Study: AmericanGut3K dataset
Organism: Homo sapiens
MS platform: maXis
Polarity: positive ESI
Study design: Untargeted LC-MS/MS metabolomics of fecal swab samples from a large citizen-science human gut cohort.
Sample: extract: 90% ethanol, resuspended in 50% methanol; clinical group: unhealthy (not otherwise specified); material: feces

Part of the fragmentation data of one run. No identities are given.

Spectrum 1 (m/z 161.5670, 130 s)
mz: [139.0526, 148.0580, 126.0435, 145.0165, 113.0329, 117.0419, 137.0097, 100.9851, 159.9341, 141.0515, 104.0329, 137.9709, 147.0502, 139.9799, 143.1518, 143.0018, 118.9999]
int: [100, 52, 33, 16, 12, 11, 9, 9, 8, 7, 6, 6, 6, 5, 5, 5, 4]

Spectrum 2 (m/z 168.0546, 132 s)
mz: [168.0547, 126.0446, 139.0511, 148.0555, 155.0468, 147.0409, 135.0494, 146.0411, 151.0310, 158.8751, 84.9600, 120.0281, 113.0363, 119.0011, 133.0324, 149.9673, 132.9595, 138.0334]
int: [100, 10, 9, 5, 4, 3, 2, 2, 2, 1, 1, 1, 1, 1, 1, 1, 1, 1]

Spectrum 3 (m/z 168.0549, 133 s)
mz: [168.0551, 148.0582, 126.0456, 139.0517, 113.0354, 155.0489, 117.0389, 133.0348, 86.9540, 100.1038, 143.9943, 145.0155, 141.0232, 100.0283, 104.0294, 133.0142, 146.0411, 135.0512]
int: [100, 17, 14, 11, 5, 4, 4, 3, 2, 2, 2, 2, 2, 2, 2, 2, 2, 2]

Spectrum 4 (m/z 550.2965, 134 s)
mz: [550.2968, 180.0796, 548.2678, 134.0747, 249.0423, 253.9654, 548.0408, 240.9564, 487.1970, 137.0719, 472.7200, 247.1159, 426.9160, 513.2377, 124.0625, 295.1209, 343.1346, 508.5744]
int: [100, 40, 12, 12, 10, 9, 9, 8, 8, 8, 8, 8, 8, 7, 7, 7, 7, 7]

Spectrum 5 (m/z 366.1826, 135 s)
mz: [347.1684, 366.1783, 348.1680, 324.2056, 281.0462, 283.0623, 321.1242, 189.0484, 199.0262, 135.0475, 314.0285, 216.0966, 325.9059, 341.9091, 85.9609, 116.0687, 337.1996, 364.0773]
int: [100, 53, 15, 11, 7, 6, 6, 6, 5, 5, 5, 5, 5, 5, 4, 4, 4, 4]

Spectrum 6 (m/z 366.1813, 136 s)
mz: [347.1654, 366.1809, 348.1714, 364.1729, 321.1204, 251.0796, 164.1095, 247.1104, 145.0481, 150.1254, 164.0540, 305.1573, 89.0592, 99.9851, 187.0451, 145.0986, 150.0299, 268.1190]
int: [100, 43, 23, 14, 14, 9, 7, 5, 4, 4, 4, 4, 4, 4, 4, 4, 4, 4]

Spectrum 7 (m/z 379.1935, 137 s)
mz: [379.1961, 361.1538, 377.1468, 362.1638, 270.1499, 377.0067, 303.0689, 160.0884, 322.1321, 120.0782, 131.0041, 131.0846, 219.1403, 159.0369, 169.0974, 205.0191, 248.9697, 263.1079]
int: [100, 28, 13, 8, 8, 7, 6, 6, 6, 6, 6, 6, 6, 5, 5, 5, 5, 5]

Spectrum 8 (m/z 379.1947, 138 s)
mz: [379.1940, 361.1453, 377.1476, 177.0066, 313.6579, 83.0500, 333.0553, 377.1914, 273.3296, 303.1375, 122.0649, 284.1284, 171.1331, 177.1637, 244.1683, 294.0406, 356.8905, 374.1251]
int: [100, 23, 10, 8, 8, 8, 7, 7, 6, 6, 6, 5, 5, 5, 5, 4, 4, 4]

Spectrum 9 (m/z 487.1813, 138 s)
mz: [393.2076, 487.1845, 423.2201, 394.2127, 233.0764, 407.1879, 409.1141, 409.1703, 410.1654, 433.0594, 89.0632, 96.0397, 242.1167, 467.2117, 126.0527, 356.0526, 409.2025, 189.2039]
int: [100, 91, 28, 20, 17, 16, 12, 11, 10, 10, 10, 10, 10, 10, 9, 9, 9, 9]

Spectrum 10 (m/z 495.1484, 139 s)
mz: [495.1498, 375.2024, 493.1717, 376.2100, 293.0493, 479.2081, 426.2008, 328.1654, 251.1508, 480.0747, 157.0085, 212.0692, 305.1535, 335.0832, 339.1310, 493.0402, 142.9417, 323.1699]
int: [100, 11, 7, 3, 3, 2, 2, 2, 2, 2, 2, 2, 2, 2, 2, 2, 1, 1]

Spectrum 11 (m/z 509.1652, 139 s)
mz: [509.1651, 429.1753, 221.0746, 152.0340, 143.0358, 402.4635, 228.9830, 265.1046, 121.0636, 230.0748, 266.1050, 359.2058, 489.1848, 141.0698, 237.0762, 239.0865, 309.1393, 249.1230]
int: [100, 8, 6, 3, 3, 3, 3, 3, 3, 3, 3, 3, 3, 3, 3, 3, 3, 3]

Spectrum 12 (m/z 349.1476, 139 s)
mz: [349.1479, 347.1724, 261.1272, 291.1398, 173.0811, 282.9945, 312.9345, 284.0982, 339.2087, 156.0969, 188.0649, 215.0535, 329.0696, 206.1666, 236.1385, 217.1021, 317.1140, 141.0379]
int: [100, 30, 24, 19, 13, 11, 9, 9, 8, 8, 7, 7, 7, 6, 6, 6, 6, 6]

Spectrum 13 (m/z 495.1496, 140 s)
mz: [495.1498, 183.0777, 375.2029, 297.0053, 185.0781, 257.1567, 328.1299, 281.1391, 489.6545, 493.1788, 493.2415, 91.0513, 135.0806, 164.9279, 440.8385, 355.1888, 231.0295, 313.0735]
int: [100, 53, 8, 7, 7, 6, 6, 5, 5, 5, 5, 5, 5, 5, 4, 4, 4, 4]

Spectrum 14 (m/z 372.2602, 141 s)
mz: [372.2595, 327.2000, 133.0828, 328.1982, 89.0570, 351.1631, 327.1467, 177.1066, 345.0545, 349.0007, 239.1454, 329.2123, 131.0302, 242.0467, 370.0905, 228.1388, 309.1516, 268.9354]
int: [100, 98, 21, 15, 14, 13, 12, 11, 9, 9, 9, 7, 7, 7, 6, 6, 6, 6]

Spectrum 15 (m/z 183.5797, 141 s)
mz: [161.0644, 139.0523, 126.0436, 148.0569, 163.0262, 181.0381, 113.9634, 113.0361, 145.0170, 135.0478, 159.9718, 100.9909, 174.0720, 162.0651, 177.9806, 115.8403, 115.9834, 131.9742]
int: [100, 29, 28, 28, 18, 15, 9, 6, 6, 5, 5, 5, 4, 4, 4, 3, 3, 3]

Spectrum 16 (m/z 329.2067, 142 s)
mz: [133.0858, 327.2015, 89.0592, 177.1124, 134.0894, 239.1496, 283.1751, 221.1386, 90.0624, 178.1158, 329.2077, 107.0700, 195.1232]
int: [100, 99, 94, 44, 10, 8, 8, 8, 6, 5, 4, 4, 2]

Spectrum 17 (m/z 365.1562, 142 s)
mz: [363.1624, 365.1578, 305.1570]
int: [100, 31, 12]

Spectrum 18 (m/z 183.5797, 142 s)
mz: [161.0659, 139.0527, 148.0580, 145.0174, 163.0263, 126.0453, 119.0025, 181.0371, 100.9902, 162.0632, 135.0490, 152.0620, 130.8335, 85.9832, 173.9396, 159.9681, 143.9647, 137.0083]
int: [100, 24, 24, 14, 8, 8, 7, 7, 6, 5, 4, 4, 3, 3, 3, 3, 3, 3]

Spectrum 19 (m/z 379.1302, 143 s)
mz: [379.1301, 377.1407, 251.0821, 233.0696, 277.0947, 181.0367, 207.0511, 265.1003, 189.0432, 177.0432, 291.1182, 249.0418, 321.1221, 319.1385, 320.1381, 195.0525, 215.0638, 221.0762]
int: [100, 21, 11, 9, 8, 5, 5, 5, 4, 4, 4, 4, 3, 3, 2, 2, 2, 2]

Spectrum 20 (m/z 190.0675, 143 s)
mz: [190.0683, 161.0659, 126.0447, 139.0516, 148.0586, 168.0543, 147.0378, 179.0003, 182.0598, 159.0475, 162.0635, 178.0180, 164.0507, 169.0504, 146.0389, 145.0154, 152.0622, 105.9630]
int: [100, 22, 12, 11, 7, 6, 3, 2, 2, 2, 2, 2, 1, 1, 1, 1, 1, 1]

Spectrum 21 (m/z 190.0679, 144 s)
mz: [190.0673, 161.0650, 139.0470, 148.0575, 168.0570, 177.0426, 146.0410, 140.0497, 149.0636, 126.0427, 135.0484, 127.0459, 113.0349, 133.0179, 159.0514, 181.0362, 163.0303, 181.0143]
int: [100, 24, 7, 4, 4, 2, 2, 2, 2, 1, 1, 1, 1, 1, 1, 1, 1, 1]

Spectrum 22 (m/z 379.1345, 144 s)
mz: [377.1422, 379.1363, 319.1348, 320.1400, 277.0977, 207.0575, 251.0802]
int: [100, 36, 18, 4, 3, 2, 2]

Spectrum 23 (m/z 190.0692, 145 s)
mz: [190.0673, 161.0648, 135.0493, 148.0531, 181.0360, 139.0512, 123.0379, 133.0330, 144.9617, 126.0496, 169.0005, 115.0038, 138.9881, 150.0852, 167.8520, 82.9799, 150.9890, 146.0485]
int: [100, 33, 17, 14, 11, 10, 5, 5, 4, 4, 4, 4, 4, 4, 3, 3, 3, 3]

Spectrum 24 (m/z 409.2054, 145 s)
mz: [409.2054, 407.1921, 391.1940, 365.1489, 392.1967, 323.3544, 376.7975, 390.1402, 217.0338, 347.1607, 147.0631, 267.0175, 321.1196, 161.1342, 181.0356, 407.1231, 252.0803, 154.9287]
int: [100, 45, 29, 8, 7, 4, 3, 3, 3, 3, 3, 3, 3, 2, 2, 2, 2, 2]

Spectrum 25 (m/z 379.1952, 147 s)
mz: [379.1941, 377.1397, 319.1490, 347.1698, 136.0764, 197.0916, 300.1570, 359.1120, 165.0611, 135.0748, 140.0744, 355.2178, 361.1147, 183.0770, 201.0531, 360.1934, 164.0758, 175.0686]
int: [100, 55, 7, 5, 4, 4, 4, 3, 3, 3, 3, 3, 3, 3, 3, 3, 3, 3]

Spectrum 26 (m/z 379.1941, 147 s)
mz: [379.1950, 377.1343, 185.0418, 131.0825, 343.1027, 150.0553, 317.1504, 300.1148, 99.0658, 311.3202, 86.0976, 193.0125, 178.8892, 201.0574, 331.2058, 360.0480, 374.9651, 98.0592]
int: [100, 12, 7, 5, 4, 4, 4, 3, 3, 3, 3, 3, 2, 2, 2, 2, 2, 2]

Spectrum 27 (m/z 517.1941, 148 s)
mz: [437.2361, 438.2388, 515.2115, 227.0428, 440.1141, 197.0880, 437.1450, 304.2027, 389.1483, 439.2374, 477.2044, 289.1332, 436.7281, 498.8458, 439.2958, 515.2631, 343.0593, 402.2474]
int: [100, 23, 11, 8, 7, 7, 7, 6, 6, 6, 6, 6, 5, 5, 5, 5, 5, 5]

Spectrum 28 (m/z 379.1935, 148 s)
mz: [379.1950, 136.0776, 377.1437, 201.1240, 377.2159, 186.9516, 112.9993, 224.0928, 363.6756, 217.0408, 237.0381, 150.0544, 218.0145, 354.6674, 170.9724, 277.1100, 116.0706, 173.0236]
int: [100, 19, 18, 13, 13, 10, 9, 9, 9, 9, 9, 8, 8, 8, 8, 8, 7, 7]

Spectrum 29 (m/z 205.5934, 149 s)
mz: [183.0783, 161.0643, 163.0290, 139.0530, 126.0422, 189.0449, 145.0195, 181.0393, 196.0865, 174.0737, 117.0366, 152.0594, 159.1043, 114.9797, 143.0053, 148.0446, 185.0775, 89.0588]
int: [100, 48, 37, 30, 19, 17, 16, 15, 8, 8, 5, 5, 3, 3, 2, 2, 2, 2]

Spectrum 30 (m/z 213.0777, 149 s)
mz: [213.0768, 191.0651, 178.9966, 147.0360, 205.0163, 203.0221, 146.0383, 176.9829, 158.9707, 160.0456, 202.9961, 181.0635, 131.9338, 169.0546, 161.0605, 177.0024, 89.0578, 144.0010]
int: [100, 18, 13, 11, 7, 7, 6, 6, 6, 6, 6, 5, 5, 5, 5, 5, 4, 4]

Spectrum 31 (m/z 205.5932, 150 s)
mz: [183.0777, 161.0641, 139.0518, 163.0293, 148.0589, 181.0356, 174.0731, 126.0453, 145.0156, 189.0418, 162.0652, 156.0107, 163.0620, 161.0115, 100.9846, 164.0327, 104.0327, 195.2397]
int: [100, 49, 22, 20, 14, 11, 9, 8, 8, 6, 4, 3, 3, 3, 2, 2, 2, 2]

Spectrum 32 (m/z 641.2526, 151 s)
mz: [371.2281, 133.0858, 372.2317, 89.0594, 156.0119, 271.0326, 177.1116, 221.1383, 373.2323]
int: [100, 19, 16, 16, 12, 11, 10, 3, 2]

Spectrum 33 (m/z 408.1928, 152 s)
mz: [408.1934, 349.1830, 350.1866]
int: [100, 48, 10]

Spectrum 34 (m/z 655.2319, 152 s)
mz: [385.2078, 271.0319, 386.2093, 156.0131, 133.0862, 177.1144, 103.0374, 89.0592, 387.2133, 272.0354, 147.0645, 273.0274, 367.1912, 175.0979, 207.1221, 339.2047, 283.1781, 87.0425]
int: [100, 27, 20, 14, 12, 9, 7, 5, 4, 3, 3, 3, 3, 3, 3, 3, 2, 2]

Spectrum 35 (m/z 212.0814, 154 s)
mz: [212.0802, 183.0791, 161.0632, 148.0589, 137.0165, 100.0474, 168.0597, 174.0684, 87.0405, 139.0505, 153.0424, 143.9930, 123.1186, 142.9983, 188.9314]
int: [100, 10, 9, 8, 5, 4, 4, 3, 3, 3, 3, 2, 2, 2, 2]

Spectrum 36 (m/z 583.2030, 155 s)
mz: [583.1989, 581.2526, 463.2489, 566.1815, 87.0432, 135.0164, 177.0936, 499.3864, 338.2234, 357.0772, 459.0369, 465.0948, 501.6085, 360.0101, 90.9954, 155.0835, 539.2305, 215.0297]
int: [100, 16, 14, 11, 9, 8, 8, 8, 8, 8, 8, 8, 8, 8, 7, 7, 7, 7]

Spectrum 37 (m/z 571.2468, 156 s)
mz: [571.2496, 481.2614, 482.2584, 569.2234, 481.2036, 479.2591, 476.3228, 466.3114, 469.8959, 175.0935, 221.1371, 495.2333, 403.0920, 524.1799, 219.0476, 235.0977, 463.2379, 245.1133]
int: [100, 55, 17, 10, 8, 7, 6, 6, 6, 5, 5, 5, 5, 5, 4, 4, 4, 4]

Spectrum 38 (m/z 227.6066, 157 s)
mz: [205.0918, 161.0654, 183.0783, 207.0548, 163.0271, 181.0379, 189.0445, 145.0175, 148.0573, 174.0728, 139.0510, 225.0629, 126.0429, 206.0937, 89.0608, 207.0838, 100.9895, 137.0118]
int: [100, 55, 47, 33, 31, 19, 15, 11, 11, 10, 9, 6, 6, 5, 5, 4, 3, 3]

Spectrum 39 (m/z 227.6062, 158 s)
mz: [205.0920, 161.0647, 183.0789, 207.0544, 163.0281, 139.0523, 181.0380, 189.0434, 145.0165, 126.0448, 148.0579, 161.0106, 89.0586, 100.9921, 225.0630, 152.0612, 174.0717, 205.0348]
int: [100, 47, 47, 36, 18, 15, 15, 14, 13, 8, 8, 5, 5, 5, 4, 4, 3, 3]

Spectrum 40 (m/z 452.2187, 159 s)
mz: [452.2189, 393.2099, 394.2134]
int: [100, 55, 9]

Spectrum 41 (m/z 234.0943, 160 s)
mz: [234.0934, 161.0638, 205.0929, 183.0779, 174.0743, 212.0818, 168.0562, 139.0549, 225.0908, 204.0704, 207.0455, 145.0173, 99.0235, 155.0495, 221.0747, 222.8880, 134.0254, 160.8808]
int: [100, 19, 15, 10, 5, 4, 4, 4, 4, 4, 3, 3, 3, 3, 2, 2, 2, 2]

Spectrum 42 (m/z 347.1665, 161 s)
mz: [347.1671, 84.0796, 340.1871, 211.0449, 85.0652, 189.0404, 345.1227, 239.0283, 327.9467, 125.0587, 207.9801, 286.9611, 330.1867, 237.9907, 313.1011, 167.0693, 322.0358, 187.1457]
int: [100, 4, 3, 3, 3, 2, 2, 2, 2, 2, 2, 2, 2, 2, 2, 2, 2, 1]

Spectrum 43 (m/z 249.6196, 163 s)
mz: [227.1043, 207.0542, 205.0924, 183.0781, 233.0695, 161.0640, 163.0277, 139.0508, 189.0416, 145.0176, 174.0724, 196.0881, 148.0560, 181.0398, 89.0573, 225.0644, 231.0576, 152.0602]
int: [100, 33, 32, 31, 28, 22, 15, 12, 11, 10, 9, 9, 8, 8, 7, 6, 5, 4]

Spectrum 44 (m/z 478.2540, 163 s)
mz: [459.2802, 476.3068, 133.0858, 89.0593, 249.1178, 177.1124, 460.2838, 221.1380, 461.2872, 265.1649, 415.2531, 371.2266, 134.0892, 178.1153, 87.0430, 309.1921]
int: [100, 50, 45, 41, 28, 23, 23, 8, 6, 4, 4, 3, 3, 3, 3, 2]

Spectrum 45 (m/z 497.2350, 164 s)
mz: [497.2352, 495.2434, 350.2122, 345.1450, 179.0791, 278.0990]
int: [100, 4, 1, 1, 1, 1]

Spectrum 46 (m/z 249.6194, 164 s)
mz: [227.1050, 207.0545, 183.0780, 163.0276, 205.0918, 161.0651, 189.0436, 233.0703, 181.0382, 196.0854, 145.0175, 139.0541, 126.0449, 225.0631, 143.0012, 174.0726, 234.0726, 218.0955]
int: [100, 43, 32, 30, 30, 29, 26, 25, 16, 11, 10, 7, 7, 6, 6, 6, 6, 5]

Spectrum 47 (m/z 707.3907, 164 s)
mz: [249.1177, 478.2552, 250.1211, 227.1045, 478.7574, 479.2583, 251.1147]
int: [100, 13, 5, 5, 5, 2, 2]

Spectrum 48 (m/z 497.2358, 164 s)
mz: [495.2416, 497.2373, 437.2368, 438.2449]
int: [100, 32, 12, 3]

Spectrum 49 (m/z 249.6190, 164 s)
mz: [227.1048, 205.0911, 207.0534, 161.0658, 233.0702, 183.0773, 189.0428, 145.0163, 163.0291, 196.0853, 181.0369, 225.0635, 174.0715, 139.0529, 206.0914, 208.0567, 126.0407, 228.1051]
int: [100, 28, 22, 21, 19, 18, 14, 13, 13, 9, 6, 6, 4, 4, 4, 3, 3, 3]

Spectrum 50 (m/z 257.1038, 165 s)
mz: [257.1015, 147.0384, 160.0463, 205.0179, 183.0782, 204.0742, 182.0607, 161.0644, 205.0877, 139.0525, 116.9620, 218.1007, 146.0389, 235.0890, 181.0702, 249.0406, 89.0594, 203.0752]
int: [100, 27, 23, 20, 16, 16, 14, 14, 14, 13, 11, 10, 9, 9, 8, 8, 8, 8]

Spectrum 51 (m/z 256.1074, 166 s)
mz: [256.1070, 205.0934, 183.0784, 139.0519, 203.0753, 181.0589, 207.0553, 227.1033, 161.0645, 168.0525, 205.0181, 147.0352, 160.0452, 196.0896, 233.0661, 163.0288, 145.0187, 159.0504]
int: [100, 18, 12, 10, 10, 9, 9, 9, 9, 7, 6, 6, 5, 5, 4, 4, 4, 3]

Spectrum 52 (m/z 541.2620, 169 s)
mz: [541.2621, 539.2632]
int: [100, 1]

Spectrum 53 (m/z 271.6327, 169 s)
mz: [249.1179, 207.0546, 251.0804, 227.1062, 233.0707, 161.0649, 183.0775, 205.0904, 163.0273, 196.0866, 145.0180, 181.0394, 174.0751, 218.0983, 89.0592, 189.0427, 250.1213, 225.0656]
int: [100, 49, 43, 38, 33, 21, 18, 16, 15, 13, 13, 13, 9, 9, 8, 8, 6, 6]

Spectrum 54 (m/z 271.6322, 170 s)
mz: [249.1175, 251.0800, 207.0543, 227.1052, 233.0675, 196.0872, 189.0431, 205.0917, 183.0802, 161.0647, 163.0276, 181.0395, 174.0746, 145.0182, 218.0978, 252.0823, 240.1088, 225.0670]
int: [100, 44, 40, 39, 24, 23, 22, 21, 19, 17, 15, 14, 13, 9, 6, 6, 6, 5]

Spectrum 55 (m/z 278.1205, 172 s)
mz: [278.1201, 227.1046, 168.0547, 174.0740, 138.0305, 207.0586, 160.0470, 183.0814, 205.0126, 161.0648, 103.0057, 159.0463, 205.0920, 221.0669, 195.0964, 86.0989, 231.9340, 163.0277]
int: [100, 26, 26, 18, 14, 11, 11, 9, 9, 8, 7, 7, 7, 6, 5, 5, 5, 4]

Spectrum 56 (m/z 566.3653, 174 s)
mz: [564.3590, 547.3327, 133.0857, 89.0592, 548.3356, 177.1121, 293.1445, 566.3649, 221.1387, 549.3391, 87.0437, 265.1641, 134.0894, 309.1915, 353.2176, 131.0701]
int: [100, 68, 33, 32, 18, 14, 14, 6, 5, 5, 3, 3, 3, 2, 2, 2]

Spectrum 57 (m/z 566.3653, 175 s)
mz: [564.3590, 547.3333, 133.0857, 89.0592, 548.3353, 177.1123, 293.1439, 566.3653, 549.3370, 221.1380, 87.0435, 134.0897, 265.1642, 90.0620]
int: [100, 70, 40, 38, 16, 14, 6, 5, 4, 4, 3, 3, 3, 2]

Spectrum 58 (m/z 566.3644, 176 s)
mz: [564.3586, 547.3333, 133.0856, 89.0593, 548.3341, 177.1122, 566.3655, 221.1377, 549.3402, 265.1649, 87.0445, 134.0895, 131.0704]
int: [100, 74, 36, 35, 19, 17, 6, 6, 4, 3, 3, 3, 2]

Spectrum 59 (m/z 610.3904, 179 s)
mz: [608.3851, 591.3584, 133.0857, 89.0593, 592.3607, 177.1120, 610.3914, 315.1570, 221.1384, 593.3645, 87.0437, 265.1650, 134.0889, 131.0700]
int: [100, 46, 33, 31, 13, 13, 6, 6, 4, 3, 3, 2, 2, 2]

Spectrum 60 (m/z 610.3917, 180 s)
mz: [608.3848, 591.3585, 133.0856, 89.0594, 592.3614, 177.1133, 610.3917, 593.3661, 87.0438, 221.1382, 131.0705]
int: [100, 47, 27, 23, 13, 12, 6, 3, 3, 3, 2]

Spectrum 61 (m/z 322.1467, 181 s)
mz: [322.1472, 183.0804, 146.0394, 227.1047, 225.0934, 103.0373, 205.0883, 133.0848, 249.0417, 90.0645, 207.0498, 262.1292, 251.0893, 277.0950, 148.0368, 168.0509, 195.0609, 264.1027]
int: [100, 13, 13, 10, 9, 8, 8, 7, 7, 7, 6, 6, 6, 6, 6, 6, 5, 5]

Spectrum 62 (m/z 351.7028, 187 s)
mz: [89.0591, 166.0906, 144.0767, 133.0856, 188.1042, 177.1131, 210.1171, 221.1391, 232.1295, 283.1762, 87.0434, 134.0887, 254.1454, 90.0610, 178.1174, 239.1505, 265.1680, 351.7038]
int: [100, 56, 50, 47, 26, 25, 11, 10, 7, 5, 4, 4, 4, 3, 3, 3, 2, 2]

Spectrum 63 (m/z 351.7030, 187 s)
mz: [89.0592, 166.0904, 144.0769, 133.0855, 177.1127, 188.1033, 210.1167, 221.1382, 283.1769, 232.1291, 90.0614, 178.1153, 175.0955, 254.1435, 265.1624, 134.0876, 87.0431, 303.1409]
int: [100, 59, 53, 51, 32, 27, 15, 11, 7, 6, 5, 4, 4, 4, 3, 3, 3, 2]

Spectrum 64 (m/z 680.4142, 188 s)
mz: [133.0856, 89.0593, 177.1120, 680.4152, 221.1388, 265.1669, 87.0426, 309.1906, 131.0694, 397.2447, 134.0886, 175.0982, 441.2743, 353.2151, 635.3759, 327.2014, 283.1779, 485.2972]
int: [100, 82, 67, 63, 21, 14, 13, 11, 11, 10, 8, 8, 7, 7, 7, 6, 6, 6]

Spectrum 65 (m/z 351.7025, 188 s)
mz: [89.0592, 133.0850, 144.0769, 166.0898, 188.1053, 177.1127, 175.0958, 210.1170, 221.1341, 134.0894, 283.1734, 284.1810, 265.1763, 107.0684, 347.1797, 159.0909, 87.0435, 91.0629]
int: [100, 62, 61, 52, 39, 35, 12, 10, 10, 7, 7, 5, 5, 4, 3, 3, 3, 3]

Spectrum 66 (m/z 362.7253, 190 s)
mz: [89.0592, 133.0858, 177.1127, 155.0993, 124.0807, 102.0672, 80.0542, 146.0943, 199.1264, 221.1396, 90.0621, 87.0428, 134.0894, 111.0728, 168.1060, 164.1035, 107.0697, 131.0714]
int: [100, 96, 43, 27, 27, 24, 17, 13, 10, 10, 7, 7, 5, 4, 4, 4, 3, 3]

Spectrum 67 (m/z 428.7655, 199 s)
mz: [133.0856, 89.0593, 177.1124, 155.0992, 124.0803, 199.1257, 102.0668, 221.1393, 146.0938, 87.0427, 80.0539, 134.0900, 164.1053, 178.1176, 243.1519, 168.1074, 90.0622, 131.0695]
int: [100, 92, 61, 26, 20, 20, 18, 15, 14, 12, 11, 7, 6, 5, 5, 5, 4, 4]

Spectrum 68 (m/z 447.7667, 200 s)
mz: [133.0854, 89.0596, 439.2527, 166.0902, 188.1034, 177.1119, 210.1182, 232.1306, 254.1421, 144.0776, 439.7547, 221.1395, 428.2613, 276.1554, 87.0426, 265.1652, 437.2808, 217.1050]
int: [100, 99, 65, 53, 52, 40, 37, 36, 27, 26, 23, 21, 15, 13, 12, 11, 11, 10]

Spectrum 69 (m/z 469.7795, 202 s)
mz: [89.0591, 133.0857, 461.2664, 188.1040, 232.1298, 210.1180, 177.1106, 166.0909, 144.0766, 254.1418, 458.7926, 221.1362, 461.7667, 134.0904, 276.1539, 450.2787, 80.0544, 468.2399]
int: [100, 89, 76, 42, 41, 37, 33, 33, 32, 26, 20, 17, 15, 14, 13, 10, 8, 6]

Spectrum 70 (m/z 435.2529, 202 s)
mz: [89.0583, 133.0840, 177.1109, 155.0990, 103.0376, 221.1410, 80.0544, 103.0737, 102.0678, 199.1241, 435.2505, 131.0685, 134.0908, 433.2073, 164.1084, 243.1489, 104.0450, 219.1389]
int: [100, 90, 84, 73, 64, 62, 51, 45, 40, 29, 24, 20, 17, 16, 15, 15, 15, 14]

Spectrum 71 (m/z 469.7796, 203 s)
mz: [89.0595, 461.2699, 133.0855, 188.1039, 210.1174, 177.1116, 166.0909, 461.7669, 232.1299, 458.7896, 144.0773, 221.1386, 276.1566, 254.1451, 450.2826, 134.0889, 175.0921, 87.0424]
int: [100, 71, 70, 61, 53, 48, 46, 30, 22, 19, 17, 15, 12, 12, 10, 10, 9, 8]

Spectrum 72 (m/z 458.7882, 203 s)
mz: [133.0851, 89.0590, 177.1128, 221.1369, 103.0369, 155.0990, 199.1259, 166.0900, 144.0776, 265.1672, 80.0551, 124.0818, 188.1075, 210.1161, 457.2348, 243.1498, 102.0671, 87.0425]
int: [100, 95, 54, 39, 28, 25, 22, 20, 17, 16, 13, 12, 12, 12, 12, 11, 10, 9]

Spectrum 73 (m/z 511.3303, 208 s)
mz: [89.0591, 133.0848, 177.1119, 103.0376, 509.2793, 505.2927, 232.1297, 502.8201, 210.1194, 509.7832, 221.1383, 144.0770, 166.0896, 254.1421, 505.7959, 188.1045, 87.0457, 508.7562]
int: [100, 68, 52, 36, 33, 28, 24, 21, 20, 20, 18, 18, 16, 16, 16, 14, 14, 13]

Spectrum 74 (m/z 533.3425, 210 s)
mz: [89.0597, 133.0856, 527.3070, 177.1118, 531.2897, 210.1180, 524.8321, 527.8042, 188.1037, 166.0887, 525.3299, 232.1270, 221.1354, 276.1579, 531.7989, 254.1425, 298.1685, 525.8314]
int: [100, 97, 81, 71, 45, 36, 28, 27, 26, 24, 24, 22, 22, 19, 19, 19, 15, 11]
